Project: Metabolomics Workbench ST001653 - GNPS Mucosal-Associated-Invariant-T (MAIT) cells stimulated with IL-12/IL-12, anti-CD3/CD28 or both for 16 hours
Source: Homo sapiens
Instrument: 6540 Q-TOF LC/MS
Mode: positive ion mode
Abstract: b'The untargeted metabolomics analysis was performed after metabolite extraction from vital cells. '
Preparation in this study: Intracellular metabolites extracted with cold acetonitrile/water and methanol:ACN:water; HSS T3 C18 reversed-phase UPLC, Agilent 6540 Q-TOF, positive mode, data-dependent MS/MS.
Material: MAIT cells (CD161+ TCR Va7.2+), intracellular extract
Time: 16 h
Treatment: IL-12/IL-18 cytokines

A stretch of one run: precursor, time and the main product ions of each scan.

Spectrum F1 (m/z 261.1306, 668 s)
> 84.958 [45%]
> 132.011 [10%]
> 150.885 [12%]
> 150.911 [10%]
> 150.935 [3%]
> 174.916 [10%]
> 213.975 [7%]
> 261.131 [100%]

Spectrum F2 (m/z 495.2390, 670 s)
> 70.066 [4%]
> 127.086 [5%]
> 322.205 [3%]
> 336.280 [5%]
> 347.139 [10%]
> 358.880 [4%]
> 368.889 [4%]
> 389.067 [6%]
> 404.083 [3%]
> 412.823 [6%]
> 437.235 [8%]
> 437.423 [3%]
> 438.239 [5%]
> 464.130 [3%]
> 478.155 [4%]
> 481.217 [3%]
> 493.076 [14%]
> 495.241 [100%]

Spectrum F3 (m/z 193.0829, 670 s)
> 79.053 [29%]
> 104.959 [26%]
> 118.941 [6%]
> 120.956 [34%]
> 120.982 [5%]
> 122.968 [100%]
> 134.011 [64%]
> 134.042 [6%]
> 135.046 [32%]
> 154.904 [67%]
> 154.931 [9%]
> 177.102 [67%]
> 193.081 [26%]

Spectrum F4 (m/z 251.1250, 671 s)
> 85.064 [70%]
> 135.868 [100%]
> 161.203 [26%]
> 167.069 [8%]
> 198.110 [39%]
> 235.932 [51%]
> 235.962 [7%]

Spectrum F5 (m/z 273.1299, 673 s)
> 90.976 [53%]
> 111.088 [11%]
> 112.992 [60%]
> 113.013 [9%]
> 121.097 [29%]
> 136.059 [84%]
> 168.136 [28%]
> 174.922 [55%]
> 214.001 [37%]
> 225.859 [78%]
> 228.857 [51%]
> 238.803 [19%]
> 240.124 [41%]
> 249.002 [80%]
> 254.840 [75%]
> 257.110 [62%]
> 257.150 [50%]
> 273.127 [100%]

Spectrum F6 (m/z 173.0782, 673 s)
> 85.944 [54%]
> 85.967 [11%]
> 90.902 [56%]
> 96.960 [78%]
> 96.989 [6%]
> 97.968 [30%]
> 97.989 [65%]
> 100.928 [36%]
> 101.130 [14%]
> 106.959 [79%]
> 112.097 [40%]
> 116.055 [100%]
> 116.085 [6%]
> 133.079 [13%]
> 142.117 [12%]
> 147.886 [15%]
> 160.110 [71%]

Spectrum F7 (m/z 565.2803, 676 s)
> 175.050 [3%]
> 226.949 [3%]
> 266.875 [4%]
> 352.241 [6%]
> 394.850 [7%]
> 419.865 [5%]
> 420.935 [4%]
> 442.962 [5%]
> 460.796 [7%]
> 481.263 [5%]
> 481.935 [2%]
> 485.271 [3%]
> 488.708 [6%]
> 493.991 [5%]
> 510.250 [4%]
> 522.729 [3%]
> 547.820 [3%]
> 565.280 [100%]

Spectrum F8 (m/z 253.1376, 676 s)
> 84.957 [31%]
> 85.121 [10%]
> 89.057 [33%]
> 95.034 [38%]
> 102.944 [28%]
> 112.076 [43%]
> 123.115 [12%]
> 124.992 [36%]
> 133.980 [31%]
> 165.017 [31%]
> 165.920 [13%]
> 195.032 [100%]
> 195.100 [79%]
> 197.021 [33%]
> 202.189 [9%]
> 207.098 [20%]
> 208.103 [69%]
> 213.040 [56%]

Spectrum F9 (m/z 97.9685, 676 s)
> 61.050 [9%]
> 80.975 [100%]
> 81.002 [8%]

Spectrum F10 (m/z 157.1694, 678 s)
> 60.985 [58%]
> 61.012 [3%]
> 72.936 [61%]
> 72.986 [66%]
> 75.001 [49%]
> 76.925 [17%]
> 84.958 [26%]
> 86.017 [63%]
> 87.960 [20%]
> 88.981 [51%]
> 89.021 [3%]
> 96.959 [23%]
> 96.971 [10%]
> 101.108 [52%]
> 116.976 [44%]
> 117.148 [8%]
> 157.168 [100%]

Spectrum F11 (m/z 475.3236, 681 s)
> 96.922 [3%]
> 133.084 [11%]
> 135.002 [7%]
> 177.108 [2%]
> 202.105 [3%]
> 205.078 [4%]
> 235.113 [2%]
> 319.136 [3%]
> 323.035 [3%]
> 343.755 [3%]
> 350.871 [3%]
> 357.208 [2%]
> 371.798 [2%]
> 383.819 [4%]
> 392.702 [3%]
> 413.127 [3%]
> 459.279 [3%]
> 475.323 [100%]

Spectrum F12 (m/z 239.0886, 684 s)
> 69.033 [50%]
> 69.051 [10%]
> 79.085 [38%]
> 84.958 [24%]
> 97.063 [70%]
> 119.084 [96%]
> 119.115 [9%]
> 123.082 [36%]
> 125.093 [32%]
> 164.889 [100%]
> 166.041 [7%]
> 167.943 [13%]
> 198.938 [39%]
> 223.141 [27%]
> 239.085 [37%]

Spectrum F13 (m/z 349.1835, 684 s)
> 67.027 [7%]
> 91.052 [10%]
> 116.069 [16%]
> 120.077 [8%]
> 145.050 [8%]
> 174.055 [8%]
> 174.918 [14%]
> 208.101 [15%]
> 213.039 [9%]
> 213.226 [4%]
> 213.852 [6%]
> 216.120 [6%]
> 228.119 [5%]
> 246.147 [8%]
> 262.136 [8%]
> 304.170 [4%]
> 333.134 [15%]
> 349.183 [100%]

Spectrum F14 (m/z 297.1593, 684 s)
> 149.020 [100%]
> 151.976 [8%]
> 153.981 [21%]
> 179.065 [60%]
> 191.060 [26%]
> 191.105 [72%]
> 191.146 [6%]
> 191.181 [5%]
> 238.889 [11%]
> 259.196 [8%]

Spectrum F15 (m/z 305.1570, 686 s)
> 99.054 [27%]
> 99.090 [2%]
> 142.027 [13%]
> 145.016 [11%]
> 173.807 [6%]
> 191.081 [8%]
> 204.075 [5%]
> 250.764 [3%]
> 265.039 [8%]
> 289.138 [7%]
> 289.701 [1%]
> 305.157 [100%]

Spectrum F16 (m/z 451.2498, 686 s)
> 71.996 [2%]
> 84.079 [10%]
> 114.093 [7%]
> 166.159 [8%]
> 170.996 [8%]
> 176.073 [10%]
> 239.983 [6%]
> 298.203 [21%]
> 319.827 [7%]
> 323.140 [6%]
> 341.123 [9%]
> 346.301 [4%]
> 348.384 [10%]
> 355.914 [5%]
> 392.781 [3%]
> 409.084 [6%]
> 448.901 [7%]
> 451.250 [100%]

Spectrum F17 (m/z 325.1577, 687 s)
> 81.973 [14%]
> 89.058 [57%]
> 105.068 [42%]
> 105.094 [7%]
> 133.087 [56%]
> 148.009 [4%]
> 149.029 [58%]
> 170.942 [37%]
> 193.080 [7%]
> 195.068 [19%]
> 220.975 [6%]
> 223.092 [55%]
> 235.118 [14%]
> 261.917 [5%]
> 278.130 [72%]
> 283.820 [4%]
> 307.149 [49%]
> 325.157 [100%]

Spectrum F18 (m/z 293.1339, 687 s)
> 87.100 [16%]
> 102.090 [53%]
> 102.116 [5%]
> 109.026 [100%]
> 158.144 [18%]
> 160.133 [15%]
> 160.915 [30%]
> 180.056 [54%]
> 183.109 [77%]
> 183.146 [8%]
> 192.107 [90%]
> 192.134 [18%]
> 204.255 [8%]
> 205.768 [7%]
> 206.114 [21%]
> 263.101 [17%]
> 293.134 [66%]

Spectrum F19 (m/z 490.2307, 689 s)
> 70.065 [54%]
> 147.103 [16%]
> 167.076 [15%]
> 207.113 [3%]
> 220.962 [4%]
> 240.005 [5%]
> 246.132 [4%]
> 276.132 [5%]
> 296.945 [10%]
> 369.352 [3%]
> 388.795 [10%]
> 405.220 [20%]
> 409.732 [5%]
> 430.111 [3%]
> 441.793 [3%]
> 442.797 [7%]
> 457.119 [5%]
> 490.228 [100%]

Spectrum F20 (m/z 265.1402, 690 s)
> 84.959 [53%]
> 84.977 [11%]
> 85.063 [25%]
> 85.082 [4%]
> 89.045 [54%]
> 91.052 [55%]
> 91.082 [5%]
> 103.914 [24%]
> 130.066 [52%]
> 130.105 [5%]
> 137.018 [52%]
> 145.048 [43%]
> 145.086 [4%]
> 180.889 [8%]
> 183.086 [20%]
> 225.077 [50%]
> 248.133 [25%]
> 265.138 [100%]

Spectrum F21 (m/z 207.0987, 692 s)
> 79.055 [77%]
> 79.093 [6%]
> 121.908 [100%]
> 121.957 [5%]
> 124.087 [61%]
> 132.090 [5%]

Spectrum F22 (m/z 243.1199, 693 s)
> 62.984 [96%]
> 71.048 [48%]
> 88.077 [93%]
> 88.112 [7%]
> 88.980 [70%]
> 102.091 [47%]
> 107.089 [98%]
> 107.119 [14%]
> 107.965 [100%]
> 107.993 [9%]
> 108.024 [4%]
> 108.046 [5%]
> 112.967 [38%]
> 128.103 [35%]
> 128.134 [5%]
> 191.105 [54%]
> 194.972 [17%]
> 198.926 [41%]

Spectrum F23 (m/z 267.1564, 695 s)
> 84.080 [31%]
> 115.920 [100%]
> 115.961 [41%]
> 124.109 [20%]
> 135.045 [49%]
> 136.060 [46%]
> 139.006 [49%]
> 145.049 [92%]
> 178.925 [24%]
> 198.931 [40%]
> 207.112 [64%]
> 211.026 [15%]
> 222.910 [16%]
> 225.123 [30%]
> 233.164 [27%]
> 237.107 [15%]
> 250.904 [44%]
> 267.156 [32%]

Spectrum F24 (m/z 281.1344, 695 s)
> 96.921 [70%]
> 107.084 [50%]
> 112.032 [55%]
> 121.872 [13%]
> 152.903 [98%]
> 165.087 [40%]
> 165.109 [13%]
> 186.015 [16%]
> 194.068 [29%]
> 196.913 [100%]
> 198.096 [42%]
> 198.126 [8%]
> 232.090 [45%]
> 232.901 [36%]
> 235.141 [29%]
> 249.276 [12%]
> 253.127 [11%]
> 265.143 [19%]

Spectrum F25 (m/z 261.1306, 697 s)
> 80.948 [37%]
> 104.990 [21%]
> 135.997 [36%]
> 136.025 [4%]
> 235.091 [49%]
> 261.131 [100%]

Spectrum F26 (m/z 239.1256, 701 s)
> 81.035 [7%]
> 89.058 [73%]
> 99.043 [100%]
> 99.073 [9%]
> 114.970 [41%]
> 114.989 [13%]
> 125.057 [65%]
> 147.071 [89%]
> 152.106 [25%]
> 155.105 [16%]
> 179.990 [13%]
> 204.906 [7%]
> 209.112 [58%]
> 220.994 [17%]

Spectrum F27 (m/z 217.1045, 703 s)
> 62.982 [79%]
> 63.016 [4%]
> 69.032 [46%]
> 70.065 [54%]
> 74.930 [13%]
> 80.947 [55%]
> 82.943 [28%]
> 83.048 [69%]
> 93.053 [24%]
> 93.065 [11%]
> 111.044 [40%]
> 116.930 [41%]
> 118.917 [57%]
> 136.869 [51%]
> 145.015 [37%]
> 145.040 [7%]
> 197.237 [5%]
> 217.101 [100%]

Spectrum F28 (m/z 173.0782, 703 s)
> 85.945 [70%]
> 90.903 [87%]
> 90.934 [5%]
> 92.903 [36%]
> 96.963 [77%]
> 100.930 [100%]
> 100.958 [10%]
> 121.017 [4%]
> 124.964 [43%]
> 127.086 [76%]
> 127.131 [5%]
> 128.943 [69%]
> 137.952 [28%]

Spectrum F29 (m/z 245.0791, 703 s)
> 68.981 [31%]
> 82.944 [14%]
> 83.047 [16%]
> 84.959 [100%]
> 140.112 [65%]
> 140.137 [13%]
> 142.029 [15%]
> 142.051 [7%]
> 154.012 [7%]
> 176.065 [49%]
> 189.871 [23%]
> 189.916 [5%]
> 209.867 [7%]
> 221.873 [33%]

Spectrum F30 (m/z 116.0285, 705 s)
> 60.985 [100%]
> 61.020 [7%]
> 70.064 [52%]
> 70.087 [5%]
> 71.066 [29%]
> 72.987 [65%]
> 75.002 [40%]
> 110.147 [11%]

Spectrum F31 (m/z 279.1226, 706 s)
> 82.945 [27%]
> 100.988 [28%]
> 145.016 [26%]
> 150.897 [53%]
> 150.922 [10%]
> 167.925 [12%]
> 169.055 [75%]
> 169.090 [12%]
> 171.116 [52%]
> 207.098 [42%]
> 207.886 [28%]
> 211.118 [15%]
> 212.946 [65%]
> 222.917 [20%]
> 248.899 [63%]
> 251.175 [13%]
> 261.260 [32%]
> 279.123 [100%]

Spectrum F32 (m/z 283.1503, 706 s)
> 72.935 [26%]
> 89.060 [55%]
> 98.978 [56%]
> 101.058 [70%]
> 123.038 [25%]
> 124.122 [18%]
> 137.017 [100%]
> 144.917 [26%]
> 156.105 [18%]
> 166.006 [62%]
> 170.115 [33%]
> 197.042 [79%]
> 219.098 [25%]
> 225.208 [22%]
> 243.105 [34%]
> 251.128 [16%]
> 265.134 [23%]
> 283.148 [79%]

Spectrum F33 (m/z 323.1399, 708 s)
> 65.938 [25%]
> 72.081 [63%]
> 105.068 [59%]
> 105.953 [36%]
> 111.079 [44%]
> 113.061 [22%]
> 149.098 [44%]
> 168.137 [25%]
> 182.118 [30%]
> 246.891 [55%]
> 256.833 [61%]
> 256.887 [24%]
> 264.928 [37%]
> 266.142 [52%]
> 267.117 [29%]
> 285.127 [100%]
> 307.146 [62%]
> 307.852 [23%]

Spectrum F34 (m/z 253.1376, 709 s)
> 84.958 [50%]
> 133.083 [15%]
> 165.047 [10%]
> 179.037 [27%]
> 193.085 [24%]
> 195.982 [12%]
> 207.064 [6%]
> 216.746 [3%]
> 238.139 [36%]
> 238.185 [3%]
> 253.138 [100%]

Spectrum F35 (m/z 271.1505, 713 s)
> 65.984 [2%]
> 69.069 [21%]
> 119.084 [2%]
> 138.138 [3%]
> 157.986 [9%]
> 159.885 [7%]
> 174.090 [18%]
> 180.142 [4%]
> 205.878 [28%]
> 209.096 [6%]
> 213.052 [25%]
> 213.094 [3%]
> 221.118 [14%]
> 222.978 [9%]
> 256.224 [11%]
> 257.026 [3%]
> 269.312 [4%]
> 271.152 [100%]

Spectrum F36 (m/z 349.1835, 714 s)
> 87.065 [21%]
> 90.976 [15%]
> 110.072 [15%]
> 121.030 [5%]
> 157.981 [5%]
> 159.054 [6%]
> 187.024 [11%]
> 189.082 [14%]
> 202.108 [26%]
> 215.064 [14%]
> 216.061 [19%]
> 245.113 [7%]
> 248.963 [8%]
> 272.892 [14%]
> 286.946 [5%]
> 303.909 [4%]
> 321.117 [7%]
> 349.182 [100%]

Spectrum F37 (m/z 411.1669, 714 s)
> 72.954 [8%]
> 121.085 [28%]
> 251.087 [17%]
> 251.115 [10%]
> 252.065 [10%]
> 253.100 [26%]
> 281.130 [19%]
> 283.125 [7%]
> 291.197 [18%]
> 311.054 [13%]
> 323.115 [9%]
> 329.012 [11%]
> 348.894 [16%]
> 364.093 [7%]
> 374.930 [15%]
> 375.014 [12%]
> 394.254 [8%]
> 411.164 [100%]

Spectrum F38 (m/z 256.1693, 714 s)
> 84.959 [10%]
> 84.999 [1%]
> 86.060 [13%]
> 89.058 [7%]
> 125.014 [6%]
> 131.978 [3%]
> 132.973 [8%]
> 133.003 [1%]
> 140.913 [2%]
> 176.961 [3%]
> 212.105 [4%]
> 214.913 [8%]
> 233.106 [12%]
> 256.169 [100%]

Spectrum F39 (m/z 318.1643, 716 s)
> 88.076 [81%]
> 91.051 [72%]
> 114.038 [87%]
> 116.017 [28%]
> 135.042 [32%]
> 179.047 [47%]
> 196.940 [100%]
> 207.978 [42%]
> 217.060 [42%]
> 218.056 [56%]
> 225.886 [65%]
> 240.840 [79%]
> 255.086 [37%]
> 264.867 [52%]
> 275.726 [28%]
> 284.877 [36%]
> 300.248 [38%]
> 301.027 [50%]

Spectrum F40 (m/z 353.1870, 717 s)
> 84.080 [51%]
> 91.053 [12%]
> 146.060 [22%]
> 164.830 [26%]
> 183.058 [56%]
> 218.061 [46%]
> 221.113 [14%]
> 248.060 [12%]
> 248.129 [68%]
> 250.917 [15%]
> 262.153 [11%]
> 263.924 [60%]
> 265.177 [73%]
> 272.065 [13%]
> 286.927 [100%]
> 286.994 [13%]
> 291.930 [11%]
> 293.131 [33%]

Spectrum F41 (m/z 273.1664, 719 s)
> 60.043 [13%]
> 93.973 [14%]
> 95.084 [22%]
> 119.058 [7%]
> 150.053 [14%]
> 166.010 [5%]
> 169.916 [9%]
> 193.120 [19%]
> 193.215 [4%]
> 199.060 [12%]
> 202.112 [3%]
> 224.953 [19%]
> 227.993 [12%]
> 240.231 [5%]
> 241.099 [7%]
> 256.998 [7%]
> 258.241 [19%]
> 273.166 [100%]

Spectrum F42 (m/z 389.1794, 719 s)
> 70.029 [100%]
> 71.049 [29%]
> 95.046 [24%]
> 101.058 [25%]
> 161.096 [38%]
> 165.090 [67%]
> 174.098 [75%]
> 178.112 [49%]
> 193.083 [38%]
> 253.105 [38%]
> 264.930 [45%]
> 294.243 [24%]
> 307.811 [31%]
> 314.839 [20%]
> 317.138 [19%]
> 326.127 [51%]
> 332.923 [61%]
> 389.177 [52%]

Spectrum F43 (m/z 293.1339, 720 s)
> 84.973 [7%]
> 114.090 [25%]
> 119.008 [26%]
> 123.117 [30%]
> 145.047 [21%]
> 160.133 [14%]
> 184.994 [15%]
> 203.100 [11%]
> 218.871 [19%]
> 226.032 [44%]
> 233.117 [34%]
> 235.031 [12%]
> 237.112 [25%]
> 250.868 [13%]
> 261.109 [14%]
> 275.240 [12%]
> 290.002 [9%]
> 293.130 [100%]

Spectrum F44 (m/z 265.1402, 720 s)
> 89.096 [23%]
> 127.070 [27%]
> 129.986 [83%]
> 131.074 [13%]
> 166.033 [100%]
> 166.086 [10%]
> 171.078 [71%]
> 171.118 [6%]
> 183.122 [22%]
> 186.232 [7%]
> 190.793 [19%]
> 211.057 [4%]
> 213.908 [8%]
> 220.102 [30%]
> 222.129 [14%]
> 230.136 [9%]
> 250.187 [21%]
> 265.142 [93%]

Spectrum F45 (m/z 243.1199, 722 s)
> 62.981 [54%]
> 84.960 [50%]
> 86.058 [32%]
> 96.935 [16%]
> 107.084 [20%]
> 111.080 [40%]
> 117.000 [36%]
> 130.891 [20%]
> 133.099 [19%]
> 140.001 [45%]
> 143.008 [100%]
> 149.095 [36%]
> 161.994 [46%]
> 163.108 [51%]
> 196.951 [25%]
> 214.119 [61%]
> 227.084 [49%]
> 243.119 [21%]

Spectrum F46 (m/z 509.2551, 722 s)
> 203.079 [3%]
> 350.968 [5%]
> 382.956 [4%]
> 420.983 [4%]
> 426.015 [10%]
> 429.755 [5%]
> 432.882 [6%]
> 438.838 [10%]
> 441.805 [3%]
> 445.797 [7%]
> 459.810 [3%]
> 463.828 [8%]
> 474.107 [3%]
> 479.547 [3%]
> 487.708 [3%]
> 488.217 [9%]
> 493.274 [5%]
> 509.256 [100%]

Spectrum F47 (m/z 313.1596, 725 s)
> 71.049 [37%]
> 81.067 [26%]
> 99.041 [51%]
> 103.075 [74%]
> 104.072 [59%]
> 111.082 [37%]
> 125.019 [72%]
> 147.101 [40%]
> 159.884 [36%]
> 168.137 [21%]
> 181.087 [84%]
> 189.044 [100%]
> 235.022 [29%]
> 239.119 [24%]
> 255.090 [43%]
> 255.157 [48%]
> 293.146 [39%]
> 313.162 [54%]

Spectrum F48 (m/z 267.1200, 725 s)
> 81.000 [96%]
> 119.086 [83%]
> 156.889 [95%]
> 158.106 [91%]
> 164.135 [26%]
> 165.087 [74%]
> 169.012 [78%]
> 181.082 [92%]
> 184.175 [74%]
> 184.885 [90%]
> 188.909 [100%]
> 193.053 [43%]
> 196.052 [90%]
> 200.922 [38%]
> 205.258 [44%]
> 232.895 [91%]
> 237.959 [35%]
> 249.104 [69%]

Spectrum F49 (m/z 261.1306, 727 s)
> 84.960 [9%]
> 84.989 [1%]
> 96.089 [5%]
> 137.984 [4%]
> 153.018 [10%]
> 157.101 [10%]
> 157.157 [3%]
> 216.983 [8%]
> 223.064 [17%]
> 223.145 [1%]
> 242.987 [9%]
> 261.130 [100%]

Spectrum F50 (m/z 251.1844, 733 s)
> 60.052 [82%]
> 72.936 [74%]
> 93.068 [91%]
> 93.113 [7%]
> 98.049 [27%]
> 121.062 [46%]
> 125.055 [46%]
> 149.026 [100%]
> 151.820 [21%]
> 151.843 [5%]
> 151.936 [19%]
> 151.955 [6%]
> 161.094 [39%]
> 163.073 [50%]
> 185.001 [29%]
> 192.995 [55%]
> 195.034 [39%]
> 213.044 [29%]

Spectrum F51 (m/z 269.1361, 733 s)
> 75.043 [80%]
> 111.003 [55%]
> 123.041 [77%]
> 126.947 [57%]
> 126.982 [32%]
> 127.074 [53%]
> 131.027 [50%]
> 132.062 [52%]
> 141.100 [68%]
> 161.910 [37%]
> 196.047 [100%]
> 198.930 [29%]
> 202.104 [49%]
> 212.940 [30%]
> 217.122 [73%]
> 232.899 [37%]
> 233.786 [22%]
> 269.132 [94%]

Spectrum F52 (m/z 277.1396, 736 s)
> 109.064 [19%]
> 116.034 [24%]
> 142.933 [28%]
> 142.964 [3%]
> 147.983 [3%]
> 164.936 [6%]
> 187.023 [9%]
> 224.977 [13%]
> 226.962 [29%]
> 229.889 [9%]
> 233.065 [46%]
> 245.136 [7%]
> 259.154 [8%]
> 260.194 [13%]
> 260.214 [4%]
> 261.148 [8%]
> 277.139 [100%]

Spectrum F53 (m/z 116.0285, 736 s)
> 62.982 [65%]
> 63.012 [4%]
> 68.980 [92%]
> 71.953 [62%]
> 71.980 [4%]
> 72.986 [89%]
> 74.015 [9%]
> 74.084 [22%]
> 75.002 [91%]
> 75.024 [9%]
> 75.102 [12%]
> 78.986 [100%]
> 79.039 [7%]

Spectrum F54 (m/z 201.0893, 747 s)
> 62.059 [27%]
> 62.073 [4%]
> 84.079 [32%]
> 89.957 [12%]
> 94.999 [8%]
> 97.958 [4%]
> 100.113 [51%]
> 102.091 [100%]
> 103.095 [38%]
> 122.969 [41%]
> 123.119 [5%]
> 129.058 [41%]

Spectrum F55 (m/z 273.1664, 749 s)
> 62.981 [4%]
> 84.959 [21%]
> 108.060 [1%]
> 124.111 [5%]
> 132.086 [2%]
> 147.114 [8%]
> 151.004 [12%]
> 159.069 [1%]
> 173.956 [3%]
> 177.125 [3%]
> 212.085 [2%]
> 228.098 [1%]
> 239.114 [1%]
> 244.906 [2%]
> 247.959 [2%]
> 255.239 [5%]
> 258.143 [5%]
> 273.166 [100%]

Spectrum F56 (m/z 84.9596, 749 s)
> 61.927 [100%]
> 84.957 [70%]

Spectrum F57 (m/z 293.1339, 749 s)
> 60.051 [28%]
> 60.074 [2%]
> 84.959 [34%]
> 90.975 [26%]
> 121.103 [11%]
> 123.118 [43%]
> 172.029 [32%]
> 189.054 [27%]
> 189.093 [4%]
> 193.083 [20%]
> 193.127 [2%]
> 231.131 [7%]
> 236.929 [14%]
> 275.126 [38%]
> 275.159 [10%]
> 278.088 [3%]
> 290.214 [3%]
> 293.136 [100%]

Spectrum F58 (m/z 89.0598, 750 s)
> 60.985 [20%]
> 70.065 [29%]
> 72.936 [27%]
> 72.953 [5%]
> 81.938 [100%]
> 81.976 [5%]
> 84.946 [25%]

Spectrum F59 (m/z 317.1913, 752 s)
> 91.055 [21%]
> 107.084 [31%]
> 109.870 [2%]
> 118.085 [3%]
> 188.133 [2%]
> 227.111 [3%]
> 229.257 [3%]
> 270.891 [8%]
> 272.109 [2%]
> 273.109 [8%]
> 281.282 [2%]
> 300.857 [4%]
> 301.101 [4%]
> 317.191 [100%]

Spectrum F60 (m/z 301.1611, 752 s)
> 107.083 [50%]
> 140.105 [100%]
> 141.041 [42%]
> 168.020 [33%]
> 173.004 [54%]
> 175.872 [21%]
> 186.091 [69%]
> 191.039 [36%]
> 215.221 [33%]
> 219.937 [5%]
> 224.130 [43%]
> 230.153 [44%]
> 254.888 [34%]
> 255.875 [38%]
> 269.137 [89%]
> 269.739 [19%]
> 271.149 [18%]
> 295.240 [8%]

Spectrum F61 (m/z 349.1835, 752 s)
> 73.029 [13%]
> 80.055 [50%]
> 89.058 [69%]
> 133.085 [38%]
> 174.055 [21%]
> 185.992 [8%]
> 194.115 [13%]
> 202.896 [10%]
> 226.024 [12%]
> 253.106 [16%]
> 277.909 [22%]
> 289.146 [15%]
> 295.076 [13%]
> 308.075 [24%]
> 310.066 [20%]
> 312.853 [8%]
> 332.301 [9%]
> 349.183 [100%]

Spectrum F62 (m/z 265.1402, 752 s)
> 73.064 [42%]
> 81.028 [12%]
> 84.959 [65%]
> 99.044 [30%]
> 162.121 [39%]
> 163.991 [37%]
> 192.041 [9%]
> 193.080 [17%]
> 193.119 [20%]
> 198.978 [12%]
> 207.096 [100%]
> 261.142 [14%]
> 265.140 [28%]

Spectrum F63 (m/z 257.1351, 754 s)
> 86.955 [32%]
> 97.010 [3%]
> 111.041 [30%]
> 170.905 [3%]
> 171.146 [18%]
> 183.003 [51%]
> 183.068 [4%]
> 196.963 [33%]
> 197.002 [3%]
> 198.929 [6%]
> 214.218 [7%]
> 220.878 [8%]
> 245.897 [8%]
> 257.134 [100%]

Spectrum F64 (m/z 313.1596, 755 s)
> 95.045 [29%]
> 97.993 [51%]
> 118.085 [53%]
> 123.038 [20%]
> 123.114 [32%]
> 145.062 [22%]
> 148.876 [78%]
> 165.052 [22%]
> 166.874 [23%]
> 178.070 [71%]
> 186.088 [57%]
> 194.920 [100%]
> 194.980 [8%]
> 232.868 [22%]
> 251.049 [22%]
> 270.798 [10%]
> 275.071 [45%]
> 313.161 [55%]

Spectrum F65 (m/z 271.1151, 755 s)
> 69.070 [35%]
> 80.946 [51%]
> 84.958 [100%]
> 84.989 [9%]
> 109.073 [29%]
> 153.997 [37%]
> 156.887 [36%]
> 169.912 [29%]
> 171.067 [54%]
> 175.010 [22%]
> 205.086 [37%]
> 205.112 [9%]
> 239.115 [22%]
> 255.129 [76%]
> 255.181 [5%]
> 256.227 [9%]
> 256.836 [14%]
> 271.112 [11%]

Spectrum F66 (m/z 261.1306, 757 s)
> 68.010 [23%]
> 69.024 [5%]
> 85.027 [29%]
> 85.053 [3%]
> 99.043 [11%]
> 101.059 [19%]
> 110.910 [5%]
> 128.016 [16%]
> 128.999 [21%]
> 193.053 [23%]
> 193.095 [2%]
> 201.045 [11%]
> 212.939 [30%]
> 212.978 [3%]
> 215.862 [9%]
> 217.936 [7%]
> 244.110 [13%]
> 261.130 [100%]

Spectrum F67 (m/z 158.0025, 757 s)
> 60.986 [18%]
> 63.002 [12%]
> 72.938 [13%]
> 72.987 [100%]
> 73.937 [8%]
> 73.989 [9%]
> 77.040 [27%]
> 81.044 [12%]
> 87.959 [13%]
> 89.037 [12%]
> 96.960 [38%]
> 105.068 [5%]
> 116.976 [10%]
> 145.015 [11%]

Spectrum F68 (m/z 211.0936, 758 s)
> 86.116 [20%]
> 92.009 [10%]
> 96.959 [23%]
> 109.998 [60%]
> 113.096 [28%]
> 116.031 [38%]
> 124.995 [9%]
> 140.956 [23%]
> 192.063 [100%]
> 192.110 [8%]
> 195.095 [30%]

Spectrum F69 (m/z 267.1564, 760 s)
> 80.947 [7%]
> 84.017 [4%]
> 92.965 [21%]
> 108.995 [5%]
> 127.934 [13%]
> 154.022 [9%]
> 169.048 [17%]
> 193.049 [4%]
> 195.945 [24%]
> 196.031 [12%]
> 196.055 [3%]
> 209.048 [36%]
> 220.881 [12%]
> 222.038 [3%]
> 229.062 [7%]
> 252.105 [6%]
> 263.911 [5%]
> 267.156 [100%]

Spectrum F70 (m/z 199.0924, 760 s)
> 62.059 [17%]
> 72.082 [22%]
> 83.048 [24%]
> 83.084 [18%]
> 84.080 [22%]
> 84.959 [30%]
> 86.094 [14%]
> 95.047 [21%]
> 95.084 [17%]
> 96.960 [52%]
> 102.091 [100%]
> 102.945 [28%]
> 111.043 [27%]
> 116.971 [14%]
> 127.053 [23%]
> 135.014 [15%]
> 142.158 [40%]
> 156.080 [32%]

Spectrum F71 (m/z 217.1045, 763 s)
> 64.076 [22%]
> 69.069 [100%]
> 69.091 [14%]
> 84.958 [38%]
> 101.058 [49%]
> 103.052 [65%]
> 125.026 [70%]
> 136.928 [39%]
> 137.070 [18%]
> 140.002 [47%]
> 141.008 [7%]
> 142.008 [51%]
> 144.936 [14%]
> 152.982 [27%]
> 201.046 [35%]

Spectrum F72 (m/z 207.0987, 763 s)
> 70.023 [9%]
> 84.959 [85%]
> 93.973 [100%]
> 94.020 [5%]
> 109.065 [98%]
> 109.098 [9%]
> 149.090 [23%]
> 165.066 [31%]
> 165.111 [26%]
> 168.954 [28%]
> 172.934 [55%]
> 172.968 [6%]

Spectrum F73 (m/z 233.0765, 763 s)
> 60.051 [35%]
> 84.958 [21%]
> 97.087 [26%]
> 101.059 [100%]
> 101.136 [5%]
> 117.006 [39%]
> 117.039 [4%]
> 140.986 [22%]
> 151.051 [20%]
> 155.000 [25%]
> 155.071 [15%]
> 171.096 [15%]
> 173.904 [12%]
> 209.972 [11%]

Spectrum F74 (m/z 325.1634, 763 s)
> 80.023 [74%]
> 80.954 [95%]
> 81.069 [47%]
> 83.051 [82%]
> 98.058 [19%]
> 123.040 [100%]
> 134.041 [82%]
> 156.979 [12%]
> 165.090 [74%]
> 210.079 [54%]
> 238.952 [32%]
> 250.945 [54%]
> 252.108 [51%]
> 266.258 [30%]
> 284.999 [19%]
> 293.133 [51%]
> 312.960 [36%]
> 325.160 [16%]
